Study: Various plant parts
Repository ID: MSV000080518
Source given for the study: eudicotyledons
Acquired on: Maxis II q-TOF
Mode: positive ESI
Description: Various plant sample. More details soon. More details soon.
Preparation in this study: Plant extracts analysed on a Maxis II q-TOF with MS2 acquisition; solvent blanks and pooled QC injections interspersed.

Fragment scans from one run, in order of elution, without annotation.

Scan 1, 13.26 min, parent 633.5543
Main peaks, > 10 % | 137.1348; 167.1063; 177.1656; 191.1789; 219.2095; 315.1691; 409.3805; 410.3830
Other peaks, ≤ 10 % | 95.0854; 271.2399

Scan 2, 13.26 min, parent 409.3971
Main peaks, > 10 % | 95.0842; 109.1006; 123.1162; 137.1324; 149.1324; 163.1481; 191.1800; 203.1814; 205.1955; 219.2114

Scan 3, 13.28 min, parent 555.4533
Main peaks, > 10 % | 236.1281; 254.1389; 255.1430
Other peaks, ≤ 10 % | 190.1239; 208.1351; 234.1143; 237.1299; 252.1246; 364.2475; 366.2631

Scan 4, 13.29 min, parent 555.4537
Main peaks, > 10 % | 236.1284; 254.1391; 255.1420
Other peaks, ≤ 10 % | 190.1209; 208.1337; 234.1116; 237.1312; 252.1238; 366.2632; 478.3914

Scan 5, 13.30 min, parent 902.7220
Main peaks, > 10 % | 409.3673; 410.3707; 704.6168; 705.6215; 722.6273; 723.6314; 740.6376; 884.6807; 885.6779
Other peaks, ≤ 10 % | 741.6400

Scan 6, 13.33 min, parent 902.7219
Main peaks, > 10 % | 409.3674; 410.3702; 704.6171; 705.6216; 722.6292; 723.6309; 740.6383; 741.6402; 884.6818; 885.6848

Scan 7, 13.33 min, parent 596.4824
Main peaks, > 10 % | 81.0673; 189.0900; 205.1079; 277.1578; 295.1704; 296.1724; 313.1785; 368.2159; 391.2820; 594.6310

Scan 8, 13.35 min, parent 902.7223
Main peaks, > 10 % | 409.3681; 410.3706; 704.6185; 705.6215; 722.6287; 723.6320; 740.6381; 741.6412; 884.6796; 885.6830

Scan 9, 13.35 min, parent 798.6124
Main peaks, > 10 % | 113.1322; 149.0241; 167.0346; 261.1490; 279.1596; 391.2851; 392.2878
Other peaks, ≤ 10 % | 150.0269; 168.0369; 280.1630

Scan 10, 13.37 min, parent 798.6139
Main peaks, > 10 % | 113.1324; 149.0245; 167.0347; 261.1494; 279.1602; 391.2862; 392.2883
Other peaks, ≤ 10 % | 150.0270; 168.0376; 280.1631

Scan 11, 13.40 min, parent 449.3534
Main peaks, > 10 % | 149.0208; 164.1068; 182.1137; 210.1120; 228.1227; 322.2375; 391.2719; 412.3659; 430.3820; 431.3765

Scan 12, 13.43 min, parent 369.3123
Main peaks, > 10 % | 99.0443; 127.0390; 145.0496
Other peaks, ≤ 10 % | 71.0860; 100.0471; 113.1315; 128.0422; 129.0454; 146.0536; 257.1749

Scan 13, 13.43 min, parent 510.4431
Main peaks, > 10 % | 508.5440
Other peaks, ≤ 10 % | 102.0938; 133.0890; 210.1077; 228.1306; 299.2929; 307.1090; 340.2507; 491.4056; 491.4343

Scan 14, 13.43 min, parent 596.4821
Main peaks, > 10 % | 88.0754; 137.1305; 238.1061; 254.1347; 256.1142; 277.1539; 295.1690; 296.1682; 313.1777; 368.2462

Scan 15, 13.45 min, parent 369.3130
Main peaks, > 10 % | 99.0435; 127.0387; 145.0500
Other peaks, ≤ 10 % | 71.0847; 100.0466; 113.1322; 128.0419; 146.0527; 257.1743; 258.1795

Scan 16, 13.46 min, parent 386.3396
Main peaks, > 10 % | 99.0435; 127.0390; 145.0493; 257.1756
Other peaks, ≤ 10 % | 113.1317; 128.0420; 146.0529; 239.1647; 369.3001; 370.3035

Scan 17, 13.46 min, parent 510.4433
Main peaks, > 10 % | 508.5441
Other peaks, ≤ 10 % | 95.0869; 109.1030; 155.1770; 191.1794; 228.1167; 299.2968; 410.8498; 491.4339; 492.4299

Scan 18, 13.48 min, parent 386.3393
Main peaks, > 10 % | 99.0435; 127.0390; 145.0497; 257.1761
Other peaks, ≤ 10 % | 71.0849; 113.1314; 128.0426; 146.0512; 239.1638; 369.2999

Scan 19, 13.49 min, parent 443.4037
Main peaks, > 10 % | 221.1535; 222.1586
Other peaks, ≤ 10 % | 95.0877; 135.1158; 175.1482; 177.1634; 191.1811; 217.1913; 425.3809; 427.3963

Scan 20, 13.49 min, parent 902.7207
Main peaks, > 10 % | 409.3668; 410.3687; 704.6168; 705.6162; 722.6276; 723.6336; 740.6389; 741.6375; 884.6830; 885.6967

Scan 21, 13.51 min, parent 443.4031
Main peaks, > 10 % | 175.1489; 191.1788; 221.1534; 222.1581; 425.3753
Other peaks, ≤ 10 % | 149.1307; 163.1477; 217.1947; 426.3820; 427.3882

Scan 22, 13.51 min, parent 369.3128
Main peaks, > 10 % | 99.0443; 127.0386; 145.0497
Other peaks, ≤ 10 % | 71.0847; 100.0485; 113.1323; 128.0413; 129.0423; 146.0502; 257.1747

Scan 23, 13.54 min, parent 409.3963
Main peaks, > 10 % | 95.0843; 109.0996; 123.1154; 137.1320; 149.1322; 163.1472; 191.1796; 205.1945; 217.1964; 219.2114

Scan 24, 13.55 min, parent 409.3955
Main peaks, > 10 % | 95.0839; 109.1012; 123.1160; 135.1153; 137.1326; 149.1320; 163.1482; 191.1792; 205.1956; 219.2110

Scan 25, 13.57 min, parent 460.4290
Main peaks, > 10 % | 191.1782; 203.1792; 207.1768; 217.1954; 235.2075; 383.3303; 407.3662; 425.3772; 426.3796; 443.3859

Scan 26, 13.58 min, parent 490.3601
Main peaks, > 10 % | 417.2524; 473.3177; 474.3216
Other peaks, ≤ 10 % | 361.1952; 411.3796; 418.2539; 474.3817; 475.3242; 475.3955; 476.4045

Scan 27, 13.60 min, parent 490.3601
Main peaks, > 10 % | 417.2545; 473.3170; 474.3206
Other peaks, ≤ 10 % | 361.1913; 418.2564; 473.3984; 475.3235; 475.3995; 476.4078

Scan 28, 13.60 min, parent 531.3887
Main peaks, > 10 % | 88.0289; 88.0764; 109.1059; 409.3880; 417.2565; 473.3172; 474.3225
Other peaks, ≤ 10 % | 149.1060; 417.3400; 446.9341

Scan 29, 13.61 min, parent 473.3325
Main peaks, > 10 % | 171.0614; 361.1934; 417.2559; 418.2568
Other peaks, ≤ 10 % | 153.0531; 229.1268; 362.1984; 413.2644; 414.2640; 419.2603

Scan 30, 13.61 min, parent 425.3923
Main peaks, > 10 % | 149.1319; 191.1784; 201.1643; 203.1800; 205.1959; 217.1233; 217.1975; 249.1639; 295.1668; 407.3669

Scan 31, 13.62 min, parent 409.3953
Main peaks, > 10 % | 95.0850; 109.1004; 123.1172; 137.1320; 149.1318; 163.1477; 191.1806; 203.1795; 205.1959; 219.2108

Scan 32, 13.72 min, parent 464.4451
Main peaks, > 10 % | 89.0601; 133.0859; 195.1241; 447.4035; 448.4054
Other peaks, ≤ 10 % | 97.1004; 113.1300; 177.1113; 341.3392; 449.4119

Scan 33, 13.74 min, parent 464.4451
Main peaks, > 10 % | 89.0594; 133.0855; 195.1224; 447.4040; 448.4102
Other peaks, ≤ 10 % | 127.1481; 177.1122; 196.1288; 341.3388; 449.4060

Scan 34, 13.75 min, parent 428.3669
Main peaks, > 10 % | 151.0755; 191.1068; 191.1797; 205.1963; 411.3249
Other peaks, ≤ 10 % | 137.1317; 152.0782; 163.1485; 219.1375; 412.3275

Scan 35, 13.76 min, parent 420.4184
Main peaks, > 10 % | 89.0592; 133.0858; 151.0963; 403.3775; 404.3809
Other peaks, ≤ 10 % | 71.0824; 152.0991; 253.2923; 403.4359; 405.3795

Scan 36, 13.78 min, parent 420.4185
Main peaks, > 10 % | 89.0593; 133.0858; 151.0975; 403.3771; 404.3816
Other peaks, ≤ 10 % | 85.1029; 127.1484; 152.1000; 341.3392; 405.3799

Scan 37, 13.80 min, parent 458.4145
Main peaks, > 10 % | 109.1006; 121.1003; 123.1147; 135.1165; 163.1509; 175.1466; 191.1789; 423.3628; 424.3604; 441.3705

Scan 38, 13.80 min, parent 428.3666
Main peaks, > 10 % | 151.0750; 152.0779; 163.1480; 191.1077; 191.1793; 411.3250
Other peaks, ≤ 10 % | 109.0994; 137.1322; 165.0908; 219.1383

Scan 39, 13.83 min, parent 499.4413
Main peaks, > 10 % | 88.0734; 95.0870; 159.1135; 177.1629; 205.1996; 407.3643; 423.3756; 425.3761; 438.2879; 497.3789

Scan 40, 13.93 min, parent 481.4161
Main peaks, > 10 % | 222.1133; 223.1169; 240.1234; 334.2380; 352.2514; 464.3718
Other peaks, ≤ 10 % | 113.1327; 194.1175; 241.1275; 465.3727

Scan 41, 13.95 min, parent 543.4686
Main peaks, > 10 % | 137.1324; 177.1618; 191.1808; 203.1758; 205.1936; 229.1953; 231.2151; 409.3808; 410.3789; 467.3844

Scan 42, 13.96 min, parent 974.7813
Main peaks, > 10 % | 465.4297; 466.4319; 758.6658; 776.6728; 777.6799; 794.6815; 795.6847; 938.7259; 939.7339; 956.7423

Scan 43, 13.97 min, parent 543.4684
Main peaks, > 10 % | 88.0743; 109.1012; 189.1663; 191.1823; 205.1984; 217.1944; 229.1956; 409.3816; 410.3850; 425.3734

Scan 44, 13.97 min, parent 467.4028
Main peaks, > 10 % | 147.1167; 189.1638; 191.1819; 203.1806; 210.1147; 217.1955; 269.2260; 329.2476; 407.3675; 408.3690

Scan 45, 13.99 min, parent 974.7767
Main peaks, > 10 % | 465.4292; 466.4328; 758.6685; 759.6652; 776.6757; 777.6804; 794.6824; 938.7264; 939.7297; 956.7399

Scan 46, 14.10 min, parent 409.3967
Main peaks, > 10 % | 95.0852; 109.1004; 123.1168; 137.1326; 149.1326; 163.1481; 191.1802; 203.1802; 205.1954; 219.2119

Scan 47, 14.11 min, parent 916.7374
Main peaks, > 10 % | 423.3842; 424.3876; 718.6371; 719.6395; 736.6455; 737.6486; 754.6516; 755.6560; 898.7014; 899.7022

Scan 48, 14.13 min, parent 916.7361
Main peaks, > 10 % | 423.3848; 424.3876; 718.6392; 719.6420; 736.6486; 737.6508; 754.6608; 755.6669; 898.7040; 899.7047

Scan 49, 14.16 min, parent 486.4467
Main peaks, > 10 % | 109.1006; 149.1330; 163.1480; 191.1796; 217.1952; 219.2108; 409.3830; 410.3862; 469.4035; 470.4066

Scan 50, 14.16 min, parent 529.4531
Main peaks, > 10 % | 109.0994; 121.0605; 191.1788; 205.1965; 217.1958; 219.2114; 409.3818; 410.3841; 469.3999
Other peaks, ≤ 10 % | 149.1323

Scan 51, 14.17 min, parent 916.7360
Main peaks, > 10 % | 423.3826; 424.3851; 718.6348; 719.6335; 736.6454; 737.6452; 754.6504; 898.6973; 899.6946
Other peaks, ≤ 10 % | 755.6561

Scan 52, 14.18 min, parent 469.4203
Main peaks, > 10 % | 149.1328; 163.1483; 189.1644; 191.1803; 203.1801; 205.1953; 217.1952; 219.2112; 409.3834; 410.3864

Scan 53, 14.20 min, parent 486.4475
Main peaks, > 10 % | 109.1007; 163.1481; 191.1800; 205.1958; 217.1957; 219.2117; 409.3830; 410.3866; 469.4035; 470.4075

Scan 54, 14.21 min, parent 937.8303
Main peaks, > 10 % | 191.1798; 205.1950; 409.3838; 410.3868
Other peaks, ≤ 10 % | 109.1008; 149.1331; 203.1805; 217.1957; 219.2113; 411.3888

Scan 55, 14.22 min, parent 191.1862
Main peaks, > 10 % | 81.0685; 93.0662; 95.0833; 97.1003; 107.0855; 109.1009; 110.1036; 121.1013; 135.1186; 149.1296

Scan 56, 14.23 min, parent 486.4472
Main peaks, > 10 % | 109.1005; 149.1324; 191.1797; 205.1959; 217.1950; 219.2110; 409.3829; 410.3863; 469.4037; 470.4069

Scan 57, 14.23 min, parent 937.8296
Main peaks, > 10 % | 191.1800; 409.3829; 410.3861
Other peaks, ≤ 10 % | 109.0999; 149.1325; 203.1790; 205.1953; 217.1958; 219.2107; 411.3876

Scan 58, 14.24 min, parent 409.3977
Main peaks, > 10 % | 95.0849; 109.1005; 137.1325; 149.1324; 163.1481; 191.1797; 203.1795; 205.1951; 217.1953; 219.2109

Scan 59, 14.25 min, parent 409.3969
Main peaks, > 10 % | 95.0849; 109.1004; 137.1323; 149.1324; 163.1487; 191.1799; 203.1797; 205.1951; 217.1957; 219.2101

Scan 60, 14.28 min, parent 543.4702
Main peaks, > 10 % | 109.1004; 149.1343; 217.1970; 229.1927; 289.2149; 407.3630; 409.3814; 410.3828; 425.3951; 467.3956

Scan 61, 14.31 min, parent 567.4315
Main peaks, > 10 % | 80.9468; 83.0207; 507.3808; 508.3844
Other peaks, ≤ 10 % | 82.9438; 227.2057; 508.5398; 509.3775; 509.4080; 548.4395

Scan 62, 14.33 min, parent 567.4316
Main peaks, > 10 % | 80.9475; 83.0212; 507.3806; 508.3873
Other peaks, ≤ 10 % | 103.0506; 161.1347; 508.5428; 509.3844; 509.5466; 565.3447

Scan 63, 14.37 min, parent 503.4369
Main peaks, > 10 % | 217.1939; 407.3651; 408.3688; 425.3779; 426.3804; 443.3871; 444.3917; 467.3900; 487.3337; 489.4178

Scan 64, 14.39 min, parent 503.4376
Main peaks, > 10 % | 217.1954; 407.3690; 408.3764; 425.3764; 426.3799; 443.3880; 444.3894; 465.3658; 487.3335; 489.4158

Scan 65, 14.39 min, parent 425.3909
Main peaks, > 10 % | 95.0848; 109.0988; 121.1006; 123.1137; 147.1157; 159.1170; 189.1637; 191.1809; 407.3673; 408.3710

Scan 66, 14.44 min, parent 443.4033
Main peaks, > 10 % | 109.1005; 135.1168; 149.1325; 263.2365; 397.3822; 407.3660; 425.3779; 426.3820
Other peaks, ≤ 10 % | 259.2410; 415.3911

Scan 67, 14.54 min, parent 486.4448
Main peaks, > 10 % | 109.1002; 149.1330; 191.1800; 205.1950; 217.1949; 219.2116; 409.3826; 410.3868; 469.4038; 470.4085

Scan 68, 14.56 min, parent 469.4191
Main peaks, > 10 % | 109.1008; 149.1324; 163.1480; 191.1796; 203.1806; 205.1947; 219.2110; 409.3831; 410.3852; 467.3869

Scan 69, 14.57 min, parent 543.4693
Main peaks, > 10 % | 191.1838; 203.1833; 205.1985; 217.1988; 229.1976; 407.3683; 409.3824; 410.3900; 425.3747; 467.3765

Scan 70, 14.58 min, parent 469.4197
Main peaks, > 10 % | 149.1317; 163.1481; 189.1640; 191.1800; 203.1796; 205.1961; 217.1959; 219.2116; 409.3823; 410.3858

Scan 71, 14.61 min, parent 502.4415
Main peaks, > 10 % | 149.1348; 189.1634; 191.1818; 203.1793; 217.1972; 407.3682; 408.3698; 425.3776; 426.3808; 467.3917

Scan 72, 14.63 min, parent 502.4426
Main peaks, > 10 % | 189.1643; 191.1779; 205.1960; 215.1798; 217.1964; 407.3661; 408.3687; 425.3781; 426.3813; 467.3864

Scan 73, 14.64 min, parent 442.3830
Main peaks, > 10 % | 165.0911; 166.0947; 205.1222; 425.3412
Other peaks, ≤ 10 % | 109.1014; 137.1321; 191.1791; 205.1948; 233.1531; 426.3432

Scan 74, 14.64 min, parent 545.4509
Main peaks, > 10 % | 109.1009; 189.1650; 191.1792; 203.1801; 217.1942; 407.3664; 408.3714; 425.3766; 467.3883; 468.3874

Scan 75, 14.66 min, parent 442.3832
Main peaks, > 10 % | 165.0916; 166.0946; 205.1227; 425.3423
Other peaks, ≤ 10 % | 137.1322; 149.1322; 191.1786; 205.1962; 233.1533; 426.3453

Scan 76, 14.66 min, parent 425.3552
Main peaks, > 10 % | 165.0914; 166.0956; 205.1227
Other peaks, ≤ 10 % | 137.1311; 149.1327; 163.1483; 179.1066; 191.1785; 205.1955; 247.2427

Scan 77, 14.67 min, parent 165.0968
Main peaks, > 10 % | 109.1021; 119.0857; 124.0868; 137.0957; 148.0852
Other peaks, ≤ 10 % | 84.8852; 107.0632; 122.0710; 138.1029

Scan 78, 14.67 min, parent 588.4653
Main peaks, > 10 % | 213.0767; 214.0805; 269.1386; 399.2740
Other peaks, ≤ 10 % | 139.0755; 211.0603; 285.1339; 325.1996; 400.2770; 455.3368

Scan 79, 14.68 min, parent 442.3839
Main peaks, > 10 % | 165.0923; 166.0948; 205.1231; 425.3415
Other peaks, ≤ 10 % | 137.1323; 179.1068; 191.1792; 205.1956; 233.1541; 426.3448

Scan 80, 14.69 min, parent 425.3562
Main peaks, > 10 % | 165.0917; 166.0946; 205.1224
Other peaks, ≤ 10 % | 109.1000; 149.1330; 163.1488; 179.1066; 191.1799; 205.1959; 247.2425

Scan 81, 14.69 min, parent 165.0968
Main peaks, > 10 % | 109.1011; 119.0836; 122.0727; 124.0861; 137.0963
Other peaks, ≤ 10 % | 81.0725; 138.0970

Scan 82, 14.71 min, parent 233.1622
Main peaks, > 10 % | 165.0912; 166.0949; 187.8835; 205.1221; 210.9008
Other peaks, ≤ 10 % | 83.0853; 127.0427; 137.0928; 151.0618; 220.8996

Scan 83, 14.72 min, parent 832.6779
Main peaks, > 10 % | 634.5745; 652.5868; 653.5895
Other peaks, ≤ 10 % | 261.2202; 278.2508; 634.6523; 635.5797; 654.5907; 814.6431; 815.6428

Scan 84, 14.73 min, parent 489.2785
Main peaks, > 10 % | 475.4009; 487.2647
Other peaks, ≤ 10 % | 149.1307; 209.0953; 210.1063; 271.2419; 323.1803; 325.1804; 475.4829; 487.3287

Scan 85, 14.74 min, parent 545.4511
Main peaks, > 10 % | 123.1155; 191.1822; 229.1961; 289.2167; 407.3671; 408.3694; 425.3755; 426.3800; 467.3878; 468.3906

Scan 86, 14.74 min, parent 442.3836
Main peaks, > 10 % | 165.0914; 166.0951; 205.1226; 425.3419
Other peaks, ≤ 10 % | 137.1323; 179.1074; 191.1803; 205.1955; 233.1539; 426.3452

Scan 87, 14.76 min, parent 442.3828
Main peaks, > 10 % | 165.0913; 166.0943; 205.1228
Other peaks, ≤ 10 % | 109.1003; 137.1323; 179.1087; 191.1798; 205.1951; 425.3382; 426.3428

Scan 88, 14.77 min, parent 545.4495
Main peaks, > 10 % | 109.1008; 215.1801; 229.1938; 289.2166; 407.3674; 408.3708; 425.3771; 426.3816; 467.3870; 468.3921

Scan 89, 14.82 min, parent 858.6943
Main peaks, > 10 % | 381.3375; 660.5928; 678.6017; 679.6068; 696.6132; 697.6140
Other peaks, ≤ 10 % | 582.5046; 661.5949; 680.6047; 840.6541

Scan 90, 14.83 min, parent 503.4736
Main peaks, > 10 % | 109.0998; 191.1795; 205.1938; 407.3656; 408.3697; 424.3713; 425.3755; 426.3838; 427.3909; 489.4138

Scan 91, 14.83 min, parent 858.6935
Main peaks, > 10 % | 660.5897; 678.6010; 679.6044; 696.6118; 697.6182
Other peaks, ≤ 10 % | 381.3335; 661.6014; 680.6155; 840.6505; 841.6528

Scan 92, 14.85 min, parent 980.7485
Main peaks, > 10 % | 782.6412; 783.6469; 800.6517; 801.6541; 802.6508
Other peaks, ≤ 10 % | 261.2218; 784.6412; 803.6544; 962.7023; 963.7057

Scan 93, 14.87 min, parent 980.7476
Main peaks, > 10 % | 782.6418; 783.6454; 800.6530; 801.6553; 802.6514
Other peaks, ≤ 10 % | 261.2207; 278.2462; 784.6395; 803.6516; 962.7065

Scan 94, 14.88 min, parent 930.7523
Main peaks, > 10 % | 437.3990; 438.4021; 732.6466; 733.6536; 750.6583; 751.6608; 768.6703; 769.6740; 912.7095; 913.7154

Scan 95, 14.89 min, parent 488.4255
Main peaks, > 10 % | 177.1632; 203.1781; 215.1801; 271.2419; 275.2006; 287.2015; 329.2852; 411.3619; 412.3648; 471.3817

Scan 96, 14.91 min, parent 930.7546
Main peaks, > 10 % | 437.3984; 438.4010; 732.6483; 733.6520; 750.6589; 751.6622; 768.6685; 769.6752; 912.7109; 913.7150

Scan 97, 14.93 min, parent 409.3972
Main peaks, > 10 % | 95.0848; 109.1009; 137.1322; 149.1321; 163.1480; 189.1640; 191.1799; 203.1798; 205.1956; 219.2108

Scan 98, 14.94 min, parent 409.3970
Main peaks, > 10 % | 95.0844; 109.1006; 137.1323; 149.1317; 189.1638; 191.1798; 203.1795; 205.1956; 219.2107; 229.1957

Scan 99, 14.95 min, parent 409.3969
Main peaks, > 10 % | 95.0846; 109.1003; 137.1321; 149.1325; 189.1644; 191.1798; 203.1789; 205.1951; 219.2110; 229.1955

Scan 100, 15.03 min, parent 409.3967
Main peaks, > 10 % | 95.0846; 109.1006; 137.1322; 149.1325; 163.1482; 189.1643; 191.1789; 203.1795; 205.1951; 219.2109

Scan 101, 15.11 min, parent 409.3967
Main peaks, > 10 % | 95.0851; 109.1003; 123.1166; 137.1324; 149.1324; 189.1641; 191.1799; 203.1796; 205.1956; 219.2106

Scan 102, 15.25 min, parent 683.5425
Main peaks, > 10 % | 308.1496; 309.1538; 364.2112; 382.2230; 494.3501
Other peaks, ≤ 10 % | 290.1373; 306.1340; 326.1600; 383.2257; 495.3489

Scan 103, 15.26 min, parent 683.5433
Main peaks, > 10 % | 308.1494; 309.1521; 364.2117; 382.2224; 494.3459
Other peaks, ≤ 10 % | 290.1378; 326.1615; 365.2137; 495.3482; 606.4698

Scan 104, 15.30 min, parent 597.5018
Main peaks, > 10 % | 262.1076; 264.1233; 265.1263; 282.1335; 338.1954
Other peaks, ≤ 10 % | 192.1372; 225.0757; 236.1275; 280.1182; 339.1980

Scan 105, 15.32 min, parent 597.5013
Main peaks, > 10 % | 262.1074; 264.1233; 265.1259; 282.1337; 338.1958
Other peaks, ≤ 10 % | 192.1380; 225.0754; 280.1175; 336.1797; 339.1987

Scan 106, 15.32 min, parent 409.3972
Main peaks, > 10 % | 95.0851; 109.1005; 123.1168; 137.1324; 149.1326; 189.1638; 191.1798; 203.1793; 205.1953; 219.2111

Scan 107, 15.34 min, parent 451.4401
Main peaks, > 10 % | 90.0249; 90.0645; 123.1120; 133.0978; 138.0719; 167.1006; 177.1113; 198.1433; 269.2495; 393.3700

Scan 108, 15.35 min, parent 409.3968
Main peaks, > 10 % | 95.0847; 109.1004; 137.1323; 149.1321; 163.1479; 189.1634; 191.1794; 203.1797; 205.1951; 219.2106

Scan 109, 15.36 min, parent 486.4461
Main peaks, > 10 % | 137.1319; 191.1797; 409.3815; 410.3858
Other peaks, ≤ 10 % | 109.1001; 149.1315; 205.1962; 219.2116; 259.2412; 411.3892

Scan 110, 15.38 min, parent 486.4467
Main peaks, > 10 % | 137.1322; 191.1799; 409.3822; 410.3849
Other peaks, ≤ 10 % | 149.1324; 205.1950; 217.1933; 219.2111; 259.2426; 411.3876

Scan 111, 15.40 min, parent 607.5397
Main peaks, > 10 % | 203.1799; 205.1947; 229.1952; 409.3833; 410.3845
Other peaks, ≤ 10 % | 137.1327; 189.1635; 191.1798; 217.1975; 219.2115

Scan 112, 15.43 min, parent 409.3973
Main peaks, > 10 % | 95.0848; 109.1009; 137.1323; 149.1325; 189.1638; 191.1798; 203.1799; 205.1960; 219.2115; 229.1961

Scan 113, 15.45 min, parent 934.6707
Main peaks, > 10 % | 259.1693; 471.2390; 527.2972; 528.3055; 637.3007; 693.3613; 694.3646; 749.4262; 750.4281; 805.4871

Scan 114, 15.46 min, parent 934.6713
Main peaks, > 10 % | 259.1692; 415.1750; 471.2374; 527.2999; 637.3015; 693.3630; 694.3645; 749.4259; 750.4289; 805.4885

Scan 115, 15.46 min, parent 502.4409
Main peaks, > 10 % | 135.1163; 149.1313; 191.1808; 203.1778; 205.1948; 217.1956; 289.2148; 407.3683; 425.3780; 426.3830

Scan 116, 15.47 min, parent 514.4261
Main peaks, > 10 % | 181.0506; 199.0598; 255.1229; 256.1272; 367.2486
Other peaks, ≤ 10 % | 109.0635; 182.0547; 311.1839; 368.2508; 497.3820

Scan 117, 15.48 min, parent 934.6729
Main peaks, > 10 % | 471.2385; 527.3011; 581.2380; 637.3015; 693.3638; 694.3672; 731.4153; 749.4271; 750.4293; 805.4893

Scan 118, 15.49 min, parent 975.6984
Main peaks, > 10 % | 409.3840; 796.6662; 814.6670; 815.6675; 816.6638
Other peaks, ≤ 10 % | 205.1228; 259.1689; 261.2164; 797.6467; 797.7104
